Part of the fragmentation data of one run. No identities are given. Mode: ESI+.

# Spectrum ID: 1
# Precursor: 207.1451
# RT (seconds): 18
58.0669 (3)
76.0769 (16)
85.0294 (8)
86.0322 (5)
90.0559 (23)
132.0767 (100)
END

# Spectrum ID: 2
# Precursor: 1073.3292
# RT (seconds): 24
137.0457 (100)
138.0478 (6)
269.0880 (83)
270.0908 (11)
537.1689 (10)
END

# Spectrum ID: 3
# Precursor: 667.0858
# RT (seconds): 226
104.1058 (8)
129.1018 (4)
184.0749 (13)
540.0081 (7)
622.0277 (100)
623.0358 (16)
END

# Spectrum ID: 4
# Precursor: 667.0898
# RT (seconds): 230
104.1063 (11)
184.0757 (15)
540.0069 (10)
622.0297 (100)
623.0312 (14)
648.2724 (5)
664.3094 (6)
END

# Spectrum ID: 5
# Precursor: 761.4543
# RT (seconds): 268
120.0822 (12)
260.1978 (15)
261.1243 (21)
276.1316 (8)
332.1604 (27)
389.1811 (62)
390.1861 (10)
430.3050 (8)
502.2672 (13)
761.4548 (100)
END

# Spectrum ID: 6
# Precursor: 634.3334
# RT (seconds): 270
104.1072 (27)
184.0730 (100)
185.0686 (5)
596.3025 (6)
598.3158 (7)
614.3145 (6)
616.3148 (9)
617.3195 (5)
632.3182 (7)
634.3327 (23)
END

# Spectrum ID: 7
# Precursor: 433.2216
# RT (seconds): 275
307.1168 (6)
415.2128 (5)
431.2054 (58)
433.2223 (100)
END

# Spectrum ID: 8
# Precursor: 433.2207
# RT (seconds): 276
127.0314 (6)
152.0569 (8)
171.0821 (5)
373.1769 (5)
415.2107 (8)
431.2079 (48)
433.2203 (100)
END

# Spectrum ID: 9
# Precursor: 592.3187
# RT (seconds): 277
104.1066 (31)
127.0332 (8)
141.0484 (5)
184.0732 (100)
185.0787 (9)
556.3097 (5)
574.3109 (16)
575.3187 (6)
590.2986 (5)
592.3189 (12)
END

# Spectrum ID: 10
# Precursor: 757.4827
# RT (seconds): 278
227.1392 (23)
254.1495 (8)
260.1970 (10)
298.1758 (31)
367.1986 (38)
368.2001 (7)
385.2091 (22)
460.3148 (8)
480.2824 (18)
757.4816 (100)
END

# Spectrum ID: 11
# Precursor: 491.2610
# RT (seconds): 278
104.1093 (4)
137.0456 (6)
184.0743 (27)
488.2641 (4)
489.2471 (90)
491.2636 (100)
END

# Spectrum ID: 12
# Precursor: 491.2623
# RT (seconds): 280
137.0478 (4)
184.0730 (5)
202.0632 (4)
459.1978 (3)
473.2576 (6)
488.2678 (3)
489.2450 (32)
491.2614 (100)
END

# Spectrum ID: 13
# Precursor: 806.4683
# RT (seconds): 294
86.0980 (12)
147.1125 (12)
227.1385 (20)
298.1766 (23)
367.2011 (24)
368.2051 (9)
413.1948 (9)
415.2124 (37)
480.2838 (16)
806.4715 (100)
END

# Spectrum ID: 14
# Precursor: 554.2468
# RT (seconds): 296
184.0725 (2)
413.2631 (2)
500.2142 (1)
502.2616 (2)
518.2278 (2)
520.2725 (2)
536.2335 (11)
537.2425 (2)
538.2789 (2)
554.2463 (100)
END

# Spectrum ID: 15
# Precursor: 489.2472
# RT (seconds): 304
137.0467 (5)
184.0679 (6)
295.1150 (4)
452.2112 (3)
487.2320 (12)
489.2479 (100)
END

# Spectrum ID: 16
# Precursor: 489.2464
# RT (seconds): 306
137.0450 (5)
159.1136 (3)
255.0855 (3)
472.2826 (7)
487.2341 (9)
489.2473 (100)
END

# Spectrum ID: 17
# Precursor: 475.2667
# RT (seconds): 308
137.0448 (3)
431.2380 (3)
473.2509 (22)
475.2672 (100)
END

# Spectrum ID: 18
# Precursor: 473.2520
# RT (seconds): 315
137.0448 (15)
156.0449 (5)
184.0748 (4)
402.1649 (5)
471.2404 (24)
473.2517 (100)
END

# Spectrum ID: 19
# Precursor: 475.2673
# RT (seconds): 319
131.0841 (1)
137.0427 (1)
391.1798 (2)
472.2460 (2)
473.2527 (39)
475.2669 (100)
END

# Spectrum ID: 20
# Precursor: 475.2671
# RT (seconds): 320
196.1068 (1)
211.1481 (1)
319.1523 (1)
331.1936 (1)
473.2510 (31)
475.2667 (100)
END

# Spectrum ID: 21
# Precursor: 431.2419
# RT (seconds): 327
143.0846 (6)
181.1006 (5)
183.1163 (5)
187.1106 (7)
215.1000 (5)
224.1008 (5)
413.2339 (6)
429.2152 (17)
431.2407 (100)
END

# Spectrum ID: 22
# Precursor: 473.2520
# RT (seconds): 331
131.0880 (4)
169.0991 (4)
184.0733 (6)
375.1710 (4)
457.2534 (4)
471.2384 (17)
473.2523 (100)
END

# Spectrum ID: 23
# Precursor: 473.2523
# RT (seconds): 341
140.0686 (3)
345.1592 (2)
349.2168 (3)
359.1818 (2)
471.2387 (8)
473.2516 (100)
END

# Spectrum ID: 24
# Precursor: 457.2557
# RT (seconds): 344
150.1259 (5)
202.1322 (5)
320.2533 (9)
332.2622 (5)
414.3120 (100)
415.2458 (5)
415.3173 (29)
440.2855 (6)
455.2393 (37)
457.2565 (91)
END

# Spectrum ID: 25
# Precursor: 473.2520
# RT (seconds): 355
184.0746 (4)
225.0743 (2)
257.1468 (2)
295.1133 (4)
305.1363 (3)
399.2116 (2)
471.2325 (3)
473.2521 (100)
END

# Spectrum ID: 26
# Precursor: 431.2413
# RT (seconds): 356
105.0692 (4)
119.0846 (4)
129.0683 (4)
137.0468 (56)
138.0489 (4)
194.1063 (4)
413.2370 (4)
415.2646 (7)
429.2280 (4)
431.2410 (100)
END

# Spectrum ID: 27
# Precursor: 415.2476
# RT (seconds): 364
119.0862 (15)
129.0728 (5)
130.0838 (4)
137.0598 (6)
185.0969 (5)
199.0314 (4)
217.0379 (7)
319.1220 (7)
353.2081 (5)
415.2451 (100)
END

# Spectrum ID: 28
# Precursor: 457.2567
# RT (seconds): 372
184.0722 (5)
199.0296 (3)
225.0738 (4)
381.1755 (3)
385.1979 (2)
399.2086 (2)
455.2424 (8)
457.2578 (100)
END

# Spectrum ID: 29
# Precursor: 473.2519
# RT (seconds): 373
184.0727 (7)
225.0679 (7)
304.2641 (6)
333.2429 (14)
471.1959 (4)
471.2374 (5)
473.2525 (100)
END

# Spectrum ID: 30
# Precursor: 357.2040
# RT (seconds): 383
91.0564 (19)
105.0694 (16)
117.0720 (16)
119.0856 (18)
129.0687 (23)
131.0853 (24)
141.0690 (18)
145.1002 (18)
173.0971 (18)
357.2050 (100)
END

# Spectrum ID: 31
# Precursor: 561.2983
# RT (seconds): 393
86.0980 (5)
104.1073 (44)
146.9815 (20)
184.0736 (10)
341.1816 (12)
359.2600 (9)
477.1707 (8)
505.2330 (100)
506.2360 (21)
561.2960 (6)
END

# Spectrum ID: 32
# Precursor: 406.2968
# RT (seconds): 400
95.0619 (9)
268.3009 (4)
333.3273 (100)
334.3328 (27)
335.3369 (3)
345.3257 (3)
360.3386 (43)
361.3408 (14)
362.3533 (22)
363.3545 (5)
END

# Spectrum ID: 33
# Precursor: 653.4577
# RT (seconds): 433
131.0852 (28)
133.1012 (21)
143.0865 (21)
145.1011 (23)
159.1171 (22)
169.1016 (19)
183.1170 (22)
184.0738 (28)
327.2306 (25)
653.4579 (100)
END

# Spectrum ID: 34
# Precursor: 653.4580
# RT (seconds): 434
131.0855 (26)
133.1015 (22)
145.1012 (24)
147.1172 (20)
157.1016 (21)
171.1174 (24)
183.1174 (19)
184.0734 (27)
327.2338 (27)
653.4572 (100)
END

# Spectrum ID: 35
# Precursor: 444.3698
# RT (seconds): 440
85.0294 (31)
119.0826 (4)
144.0995 (9)
145.0489 (7)
184.0710 (9)
322.2377 (4)
365.1762 (8)
441.2644 (27)
442.2652 (20)
444.3689 (100)
END

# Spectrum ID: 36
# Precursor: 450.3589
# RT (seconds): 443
81.0714 (7)
85.0296 (42)
95.0879 (14)
109.1020 (11)
144.1018 (16)
184.0738 (13)
280.3009 (35)
281.3006 (8)
298.3078 (8)
450.3574 (100)
END

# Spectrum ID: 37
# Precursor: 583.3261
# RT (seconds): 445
98.9856 (13)
137.0459 (54)
138.0484 (12)
155.0112 (100)
156.0159 (7)
184.0735 (40)
267.2684 (11)
317.0624 (6)
341.3061 (38)
342.3092 (9)
END

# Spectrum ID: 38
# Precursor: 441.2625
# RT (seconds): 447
184.0738 (8)
257.1437 (3)
275.1564 (8)
293.1678 (4)
439.2476 (7)
441.2618 (100)
END

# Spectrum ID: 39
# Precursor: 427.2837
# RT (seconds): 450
85.0296 (100)
109.1037 (8)
135.1176 (10)
144.1031 (34)
157.0473 (8)
265.2486 (9)
313.2724 (21)
365.1779 (21)
367.2846 (32)
427.2834 (31)
END

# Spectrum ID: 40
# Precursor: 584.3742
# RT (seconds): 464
131.0026 (9)
149.0130 (15)
171.0940 (19)
208.1119 (100)
217.1157 (14)
341.1789 (43)
342.1832 (10)
396.2435 (57)
396.7431 (31)
397.2484 (8)
END

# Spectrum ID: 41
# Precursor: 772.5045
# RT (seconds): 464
208.1118 (23)
217.1167 (3)
341.1794 (7)
396.2432 (42)
396.7451 (23)
397.2452 (8)
399.2515 (100)
400.2552 (18)
END

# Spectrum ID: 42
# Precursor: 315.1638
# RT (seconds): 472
137.0303 (4)
146.9994 (4)
149.0603 (6)
151.9984 (4)
177.0412 (4)
185.0467 (5)
197.0457 (8)
215.0611 (6)
225.0804 (6)
315.1652 (100)
END

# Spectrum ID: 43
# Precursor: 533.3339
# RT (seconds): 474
137.0450 (76)
184.0737 (23)
217.1159 (5)
311.1888 (9)
393.3369 (5)
531.3104 (7)
531.3873 (100)
END

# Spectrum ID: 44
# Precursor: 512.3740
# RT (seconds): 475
112.0284 (13)
223.0495 (16)
230.1360 (49)
311.1899 (53)
329.2009 (48)
348.2432 (100)
348.7444 (56)
349.2472 (18)
367.2178 (12)
385.2283 (14)
END

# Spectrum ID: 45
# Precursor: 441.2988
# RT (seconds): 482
184.0770 (1)
441.2986 (100)
END

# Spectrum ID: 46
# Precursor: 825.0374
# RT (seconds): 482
221.1195 (47)
367.1955 (9)
422.2587 (100)
422.7604 (56)
423.2616 (18)
423.7621 (5)
425.2671 (58)
426.2704 (12)
END

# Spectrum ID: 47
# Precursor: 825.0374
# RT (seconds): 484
221.1197 (53)
367.1957 (10)
422.2588 (100)
422.7606 (54)
423.2620 (18)
423.7630 (5)
424.2576 (3)
425.2673 (95)
426.2704 (17)
END

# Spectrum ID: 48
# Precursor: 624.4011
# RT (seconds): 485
477.9898 (4)
540.0078 (11)
558.0164 (4)
622.0304 (100)
END

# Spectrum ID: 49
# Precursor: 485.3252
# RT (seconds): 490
133.1016 (1)
184.0738 (1)
485.3252 (100)
END

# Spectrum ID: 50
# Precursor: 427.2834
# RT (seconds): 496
131.0028 (6)
149.0179 (6)
184.0744 (18)
222.1267 (6)
307.1963 (9)
325.2052 (37)
326.2120 (12)
343.2173 (12)
425.2642 (6)
427.2841 (100)
END

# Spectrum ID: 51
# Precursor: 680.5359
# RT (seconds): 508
231.1437 (3)
350.2587 (19)
350.7608 (8)
353.2673 (100)
354.2705 (14)
END

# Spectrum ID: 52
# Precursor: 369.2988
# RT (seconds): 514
311.2956 (46)
312.2980 (8)
369.2990 (100)
END

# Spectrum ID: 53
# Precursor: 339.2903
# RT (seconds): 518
81.0724 (32)
83.0874 (26)
93.0701 (15)
95.0861 (43)
97.1020 (29)
107.0877 (20)
109.1015 (24)
121.1018 (46)
135.1177 (50)
339.2924 (100)
END

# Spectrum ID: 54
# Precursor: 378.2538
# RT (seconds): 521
91.0555 (3)
116.0708 (16)
125.0006 (19)
143.0085 (4)
184.0741 (100)
185.0766 (6)
334.2031 (4)
END

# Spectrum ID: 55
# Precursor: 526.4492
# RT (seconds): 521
85.0293 (19)
86.0310 (4)
109.1004 (5)
119.0860 (5)
144.1019 (8)
145.0509 (8)
147.1187 (3)
184.0740 (6)
385.2839 (3)
526.4469 (100)
END

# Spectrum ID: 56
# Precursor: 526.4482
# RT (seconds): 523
85.0305 (18)
119.0885 (9)
144.1059 (6)
145.0514 (7)
184.0736 (27)
339.2960 (8)
526.4478 (100)
END

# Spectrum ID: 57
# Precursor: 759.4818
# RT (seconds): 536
184.0737 (22)
375.2169 (3)
393.2989 (4)
401.2298 (4)
431.2415 (5)
432.2451 (2)
457.2577 (10)
756.4529 (5)
757.4698 (22)
759.4810 (100)
END

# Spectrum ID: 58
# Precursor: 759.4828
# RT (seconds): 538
184.0741 (54)
185.0783 (4)
401.2298 (3)
431.2442 (6)
457.2597 (10)
458.2602 (4)
756.4556 (4)
756.5060 (5)
757.4662 (26)
759.4830 (100)
END

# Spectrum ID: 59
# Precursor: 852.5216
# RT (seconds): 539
131.0870 (6)
145.1012 (5)
184.0738 (88)
185.0784 (5)
354.2803 (6)
365.2471 (5)
385.2755 (10)
693.4907 (100)
694.4936 (57)
695.4937 (12)
END

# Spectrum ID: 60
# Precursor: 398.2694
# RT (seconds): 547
86.0967 (11)
125.0010 (20)
131.0828 (5)
184.0744 (100)
185.0784 (8)
374.2336 (5)
END

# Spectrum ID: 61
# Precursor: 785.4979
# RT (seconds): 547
184.0736 (100)
185.0764 (6)
401.2291 (6)
457.2580 (15)
458.2574 (4)
764.5224 (8)
765.5284 (5)
783.4824 (19)
785.4985 (72)
END

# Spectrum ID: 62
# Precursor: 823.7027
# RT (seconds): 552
184.0737 (100)
185.0772 (6)
423.3470 (45)
424.3494 (14)
802.5419 (7)
803.5446 (5)
END

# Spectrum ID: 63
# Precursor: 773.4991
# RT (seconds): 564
131.0824 (4)
184.0742 (86)
415.2550 (6)
629.4565 (8)
630.4614 (9)
769.5151 (4)
770.5186 (8)
771.4371 (6)
771.5033 (15)
773.5011 (100)
END

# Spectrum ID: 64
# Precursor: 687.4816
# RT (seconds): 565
169.1049 (4)
184.0741 (72)
313.2780 (10)
314.2785 (5)
357.2042 (13)
375.2191 (5)
431.2449 (5)
684.4517 (19)
685.4608 (64)
687.4811 (100)
END

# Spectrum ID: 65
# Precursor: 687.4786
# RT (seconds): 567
177.0929 (5)
184.0728 (83)
185.0783 (5)
313.2754 (6)
339.2914 (5)
375.2191 (4)
383.2182 (5)
684.4572 (11)
685.4617 (65)
687.4813 (100)
END

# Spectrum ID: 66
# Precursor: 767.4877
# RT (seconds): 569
119.0849 (3)
184.0755 (27)
313.2700 (6)
314.2735 (3)
367.2239 (4)
423.2509 (5)
623.5010 (7)
764.5206 (5)
765.4796 (11)
767.4883 (100)
END

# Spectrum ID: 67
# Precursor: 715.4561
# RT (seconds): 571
375.2144 (5)
401.2298 (4)
712.4837 (11)
713.4970 (100)
715.4570 (80)
END

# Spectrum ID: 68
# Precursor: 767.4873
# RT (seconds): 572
184.0733 (11)
313.2781 (3)
367.2272 (3)
383.2211 (3)
421.3298 (3)
423.2469 (3)
439.2456 (4)
764.5110 (3)
765.4752 (28)
767.4872 (100)
END

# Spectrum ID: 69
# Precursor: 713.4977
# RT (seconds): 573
184.0749 (7)
339.2921 (4)
357.2025 (3)
383.2190 (6)
399.2191 (4)
401.2274 (7)
457.2578 (4)
710.4672 (15)
711.4821 (48)
713.4968 (100)
END

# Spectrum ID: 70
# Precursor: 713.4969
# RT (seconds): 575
184.0736 (7)
313.2780 (3)
339.2892 (5)
357.2098 (3)
399.2133 (3)
401.2299 (8)
413.2327 (4)
710.4713 (18)
711.4800 (57)
713.4959 (100)
END

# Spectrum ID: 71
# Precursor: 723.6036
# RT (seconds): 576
119.0867 (1)
121.0993 (1)
184.0748 (9)
297.2437 (1)
311.2568 (3)
399.2132 (1)
581.4520 (2)
720.4907 (10)
721.4850 (8)
723.6024 (100)
END

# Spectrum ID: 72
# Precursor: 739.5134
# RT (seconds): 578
184.0740 (38)
339.2888 (8)
383.2209 (7)
401.2365 (9)
402.2312 (4)
413.2324 (4)
457.2578 (5)
736.4858 (15)
737.4937 (36)
739.5125 (100)
END

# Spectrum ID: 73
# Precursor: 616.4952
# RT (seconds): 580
184.0747 (33)
393.9708 (25)
475.9923 (16)
477.9883 (38)
524.4496 (69)
525.4424 (15)
540.0098 (83)
558.0168 (47)
598.4820 (42)
616.4954 (100)
END

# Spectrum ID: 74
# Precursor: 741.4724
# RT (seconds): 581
184.0735 (13)
357.2044 (6)
383.2217 (5)
401.2330 (4)
413.2322 (5)
439.2472 (2)
457.2622 (3)
738.5044 (9)
739.5129 (50)
741.4724 (100)
END

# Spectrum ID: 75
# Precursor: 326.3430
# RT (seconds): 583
88.0771 (12)
116.9708 (2)
184.0744 (8)
264.2671 (5)
324.3322 (7)
326.3424 (100)
END

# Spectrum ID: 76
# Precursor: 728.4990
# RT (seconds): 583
184.0735 (97)
185.0779 (7)
665.4798 (5)
725.4975 (19)
726.5074 (18)
728.4985 (100)
END

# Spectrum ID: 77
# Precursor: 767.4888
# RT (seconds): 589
184.0740 (23)
185.0749 (2)
383.2211 (11)
384.2231 (2)
385.2732 (2)
439.2472 (6)
493.2306 (1)
764.5221 (2)
765.5297 (2)
767.4866 (100)
END

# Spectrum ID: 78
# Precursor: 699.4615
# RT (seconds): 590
146.9819 (5)
184.0736 (26)
339.2892 (4)
514.4615 (27)
515.4669 (11)
638.4526 (25)
639.4558 (11)
696.4905 (8)
697.5248 (16)
699.4618 (100)
END

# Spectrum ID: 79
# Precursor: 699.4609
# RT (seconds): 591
146.9805 (4)
184.0738 (17)
367.2252 (3)
514.4636 (18)
515.4634 (6)
638.4531 (13)
639.4529 (7)
696.4904 (7)
697.5174 (10)
699.4629 (100)
END

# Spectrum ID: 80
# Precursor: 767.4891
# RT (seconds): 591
124.9998 (3)
184.0733 (100)
185.0765 (7)
383.2104 (5)
385.2795 (4)
764.5298 (8)
765.4718 (3)
765.5225 (8)
767.4890 (37)
END

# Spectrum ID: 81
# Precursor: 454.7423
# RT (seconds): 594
124.9988 (23)
140.9843 (20)
143.0007 (13)
155.0005 (29)
163.0141 (34)
167.0043 (15)
169.0166 (17)
181.0260 (22)
184.0741 (100)
189.0062 (14)
END

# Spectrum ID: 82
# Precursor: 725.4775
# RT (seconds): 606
184.0741 (8)
299.2595 (6)
341.2087 (3)
367.2253 (4)
415.2480 (3)
583.4737 (23)
584.4787 (8)
722.5049 (4)
723.4626 (8)
725.4766 (100)
END

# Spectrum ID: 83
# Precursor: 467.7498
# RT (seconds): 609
86.0978 (32)
125.0014 (29)
140.9833 (18)
154.9979 (24)
163.0154 (42)
166.9974 (15)
179.0128 (16)
181.0154 (17)
184.0740 (100)
189.0041 (22)
END

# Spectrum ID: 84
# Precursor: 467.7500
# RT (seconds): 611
86.0978 (31)
125.0000 (36)
140.9873 (23)
163.0156 (37)
166.0636 (15)
167.0011 (23)
169.0166 (15)
179.0126 (15)
184.0730 (100)
189.0043 (22)
END

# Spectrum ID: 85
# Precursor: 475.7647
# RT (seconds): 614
86.0974 (28)
140.9857 (17)
167.0056 (19)
169.0151 (23)
174.9892 (18)
184.0730 (100)
189.0076 (34)
191.0015 (21)
193.0132 (17)
203.0059 (17)
END

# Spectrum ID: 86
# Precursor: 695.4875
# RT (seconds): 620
184.0759 (3)
313.2729 (2)
383.2208 (10)
384.2233 (2)
439.2449 (4)
566.3626 (8)
567.3699 (4)
692.4987 (2)
693.4783 (6)
695.4878 (100)
END

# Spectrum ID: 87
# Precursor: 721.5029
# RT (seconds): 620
184.0738 (3)
339.2932 (2)
383.2195 (6)
384.2181 (3)
385.2751 (1)
439.2504 (3)
581.4946 (4)
582.5000 (2)
719.4850 (5)
721.5029 (100)
END

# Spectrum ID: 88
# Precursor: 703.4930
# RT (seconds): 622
184.0724 (14)
337.2734 (3)
367.2267 (8)
368.2287 (3)
423.2516 (7)
424.2532 (3)
700.5159 (5)
701.4766 (27)
701.5738 (3)
703.4919 (100)
END

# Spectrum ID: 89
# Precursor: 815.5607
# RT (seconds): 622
184.0742 (100)
185.0762 (6)
671.4982 (3)
673.5189 (12)
674.5259 (4)
811.5497 (3)
812.5500 (10)
813.5499 (5)
815.5586 (72)
END

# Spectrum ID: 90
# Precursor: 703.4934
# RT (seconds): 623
184.0724 (9)
337.2726 (5)
367.2236 (6)
368.2315 (2)
423.2555 (5)
424.2584 (3)
700.4713 (3)
700.5271 (2)
701.4775 (11)
703.4921 (100)
END

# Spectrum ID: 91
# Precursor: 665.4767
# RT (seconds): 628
117.0696 (1)
171.1145 (1)
309.2216 (1)
337.2789 (1)
339.2899 (1)
367.2234 (1)
662.5013 (2)
663.4608 (2)
663.4977 (2)
665.4766 (100)
END

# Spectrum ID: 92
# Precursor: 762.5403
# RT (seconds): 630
120.9661 (10)
164.0089 (25)
184.0736 (100)
597.4887 (12)
619.4722 (33)
620.4747 (16)
621.4827 (11)
623.5048 (15)
717.4459 (19)
760.4893 (28)
END

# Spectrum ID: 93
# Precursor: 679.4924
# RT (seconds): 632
184.0734 (100)
185.0760 (8)
341.2090 (5)
397.2325 (3)
423.2469 (3)
677.4080 (3)
677.4774 (4)
679.4921 (76)
END

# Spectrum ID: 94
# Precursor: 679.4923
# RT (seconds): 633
184.0736 (90)
185.0781 (9)
339.2868 (3)
341.2089 (4)
397.2360 (4)
423.2529 (6)
424.2606 (3)
677.4206 (3)
677.4805 (4)
679.4926 (100)
END

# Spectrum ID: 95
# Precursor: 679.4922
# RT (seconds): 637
184.0738 (33)
185.0783 (2)
313.2745 (2)
339.2914 (2)
341.2126 (2)
367.2271 (3)
423.2508 (2)
677.4794 (7)
679.4925 (100)
END

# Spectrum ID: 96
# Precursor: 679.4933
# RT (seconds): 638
184.0731 (31)
185.0770 (2)
313.2747 (4)
339.2899 (1)
341.2117 (2)
367.2231 (4)
397.2445 (1)
423.2489 (2)
677.4752 (6)
679.4927 (100)
END

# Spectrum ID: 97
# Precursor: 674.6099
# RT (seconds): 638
181.1599 (22)
184.0739 (100)
278.2471 (13)
290.2498 (68)
291.2498 (16)
308.2601 (35)
313.2762 (12)
638.5921 (13)
656.5998 (27)
657.6028 (12)
END

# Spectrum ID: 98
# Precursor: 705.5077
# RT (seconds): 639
184.0706 (2)
291.2306 (1)
339.2914 (3)
367.2282 (7)
368.2248 (3)
423.2498 (4)
424.2449 (2)
702.4872 (2)
703.4896 (4)
705.5073 (100)
END

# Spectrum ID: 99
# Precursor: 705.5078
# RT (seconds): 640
184.0710 (2)
284.2944 (2)
339.2901 (5)
340.2924 (2)
367.2263 (6)
423.2519 (6)
522.5209 (4)
523.5323 (2)
703.4902 (6)
705.5079 (100)
END

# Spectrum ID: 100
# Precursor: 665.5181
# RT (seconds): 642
171.1163 (7)
211.1493 (6)
225.1642 (6)
267.2115 (7)
291.2130 (8)
309.2225 (18)
339.2909 (100)
340.2932 (31)
662.4949 (9)
663.4971 (20)
END

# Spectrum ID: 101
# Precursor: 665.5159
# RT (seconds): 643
109.1025 (6)
183.1146 (5)
223.1492 (6)
267.2052 (6)
291.2108 (5)
309.2214 (20)
339.2897 (100)
340.2935 (22)
341.2988 (6)
663.5014 (23)
END

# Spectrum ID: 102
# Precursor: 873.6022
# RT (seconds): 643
117.0929 (2)
184.0739 (55)
185.0749 (3)
505.3380 (2)
693.4847 (3)
705.5109 (2)
817.4842 (2)
870.5963 (5)
871.6001 (4)
873.6015 (100)
END

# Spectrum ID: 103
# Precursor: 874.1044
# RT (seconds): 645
184.0737 (42)
185.0773 (3)
563.3814 (2)
693.4900 (2)
705.5054 (2)
817.4721 (2)
870.6103 (2)
871.6125 (3)
872.5885 (5)
874.1037 (100)
END

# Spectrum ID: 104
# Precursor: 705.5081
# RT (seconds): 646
339.2891 (4)
340.2949 (1)
349.2161 (1)
365.2074 (1)
367.2259 (8)
368.2311 (2)
423.2470 (2)
702.5464 (1)
703.4971 (5)
705.5081 (100)
END

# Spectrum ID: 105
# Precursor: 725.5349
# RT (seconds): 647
184.0755 (6)
333.2445 (9)
339.2915 (4)
390.2768 (5)
585.4876 (7)
657.5031 (5)
659.4557 (5)
722.5347 (19)
723.5153 (35)
725.5342 (100)
END

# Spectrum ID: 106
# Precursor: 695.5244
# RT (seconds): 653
193.1599 (2)
675.4567 (2)
692.4971 (3)
693.5038 (33)
695.5236 (100)
END

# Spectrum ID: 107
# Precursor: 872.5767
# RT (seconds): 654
87.0458 (2)
184.0740 (20)
417.2439 (3)
533.3284 (3)
591.3768 (2)
707.4560 (2)
735.4929 (2)
765.5005 (3)
870.5963 (3)
872.5771 (100)
END

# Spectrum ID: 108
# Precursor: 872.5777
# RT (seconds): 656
87.0446 (3)
184.0739 (13)
417.2482 (2)
475.2914 (2)
591.3740 (3)
707.4570 (2)
765.5018 (2)
849.5718 (2)
870.6027 (4)
872.5771 (100)
END

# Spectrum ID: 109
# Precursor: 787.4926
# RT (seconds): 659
120.9659 (19)
164.0087 (45)
623.5053 (31)
645.4866 (87)
646.4915 (35)
647.4945 (11)
649.5201 (18)
743.4637 (46)
744.4661 (20)
787.4913 (100)
END

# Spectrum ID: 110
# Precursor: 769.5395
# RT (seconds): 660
184.0739 (61)
185.0774 (4)
314.2779 (4)
623.5048 (8)
624.5071 (37)
625.5117 (100)
626.5156 (19)
766.5401 (7)
767.5450 (5)
769.5439 (4)
END

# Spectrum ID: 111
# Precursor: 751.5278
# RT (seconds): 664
184.0732 (2)
361.2818 (1)
607.5052 (1)
608.5157 (1)
611.5044 (3)
612.5060 (1)
751.5289 (100)
END

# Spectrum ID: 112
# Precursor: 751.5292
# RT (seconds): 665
184.0725 (1)
611.5057 (1)
751.5291 (100)
END

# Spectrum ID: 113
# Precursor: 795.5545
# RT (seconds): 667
184.0743 (11)
386.2775 (1)
623.5055 (3)
624.5086 (2)
649.5202 (2)
650.5226 (10)
651.5286 (16)
652.5318 (3)
793.5063 (1)
795.5555 (100)
END

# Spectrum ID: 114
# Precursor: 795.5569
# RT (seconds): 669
184.0740 (47)
265.2564 (6)
274.2546 (5)
623.5057 (12)
624.5061 (6)
649.5195 (14)
650.5245 (61)
651.5276 (100)
652.5297 (22)
795.5560 (17)
END

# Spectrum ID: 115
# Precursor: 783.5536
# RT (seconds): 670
120.9666 (22)
164.0083 (47)
184.0743 (20)
623.5048 (33)
624.5090 (11)
645.4884 (100)
646.4907 (30)
743.4640 (47)
744.4679 (15)
783.5561 (91)
END

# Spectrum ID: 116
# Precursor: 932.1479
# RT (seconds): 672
117.0870 (2)
186.1213 (2)
235.1626 (2)
563.3901 (2)
621.4217 (2)
622.4181 (1)
737.4982 (2)
795.5463 (2)
930.6180 (13)
932.1456 (100)
END

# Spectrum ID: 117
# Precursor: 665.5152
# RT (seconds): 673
136.0593 (1)
662.4927 (1)
662.5359 (1)
663.4322 (1)
663.4900 (3)
665.5132 (100)
END

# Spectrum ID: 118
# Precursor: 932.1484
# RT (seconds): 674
157.1045 (2)
505.3342 (2)
563.3755 (2)
621.4163 (1)
679.4666 (2)
737.5115 (2)
765.4951 (2)
929.1844 (2)
930.6185 (28)
932.1458 (100)
END

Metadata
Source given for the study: food metagenome
MS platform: maXis
Run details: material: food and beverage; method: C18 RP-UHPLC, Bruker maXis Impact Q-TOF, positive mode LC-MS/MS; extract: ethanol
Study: Global Foodomics dataset 3500
Tags: food
